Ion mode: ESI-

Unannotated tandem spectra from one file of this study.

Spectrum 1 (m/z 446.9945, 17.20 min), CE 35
211.975 999

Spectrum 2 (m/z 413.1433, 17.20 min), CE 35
345.155 999
346.158 161
367.137 185

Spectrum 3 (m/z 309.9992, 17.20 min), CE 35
96.969 117
176.933 178
212.022 999
213.025 70
241.905 81
266.107 239
266.954 40
272.931 40
274.928 76
282.901 61

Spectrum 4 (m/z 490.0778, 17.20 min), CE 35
201.956 108
229.951 51
261.978 46
282.056 498
283.059 62
313.108 46
324.066 50
338.082 63
382.071 98
400.082 999
401.085 140
429.045 42
444.070 51
445.079 513
446.085 191
453.968 40

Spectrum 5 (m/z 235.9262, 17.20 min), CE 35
101.940 299
145.932 999

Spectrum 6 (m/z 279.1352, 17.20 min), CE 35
108.045 59
237.124 999
238.128 101

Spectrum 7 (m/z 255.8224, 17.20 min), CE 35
219.845 999
220.845 64

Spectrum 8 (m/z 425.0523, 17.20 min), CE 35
211.015 84
212.019 129
212.023 999
213.026 123
291.987 270
293.904 43
294.903 59
406.946 46

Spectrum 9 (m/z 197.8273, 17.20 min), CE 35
72.052 53
74.032 90
116.940 236
118.041 999
119.062 57
127.064 281
135.094 134
135.915 230
140.060 289
151.076 142
152.910 660
153.071 61
153.107 799
153.918 111
154.040 82
154.077 491
154.110 77
160.858 162
162.855 419
169.089 105
170.958 60
179.089 95
179.125 45
182.040 563
183.043 45

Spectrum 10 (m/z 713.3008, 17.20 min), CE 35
345.155 999
346.158 101

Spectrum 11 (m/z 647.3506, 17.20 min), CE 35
193.107 20
237.134 97
281.160 103
325.186 56
345.155 111
369.212 44
402.804 13
427.218 21
453.233 13
457.265 19
471.165 17
471.244 24
497.260 18
515.270 24
534.013 20
541.286 36
549.032 54
556.950 16
559.297 94
578.747 19
579.985 79
580.046 33
580.146 10
585.312 42
602.001 111
603.323 160
604.327 18
647.349 999

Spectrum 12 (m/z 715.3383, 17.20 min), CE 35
647.349 999
648.352 205
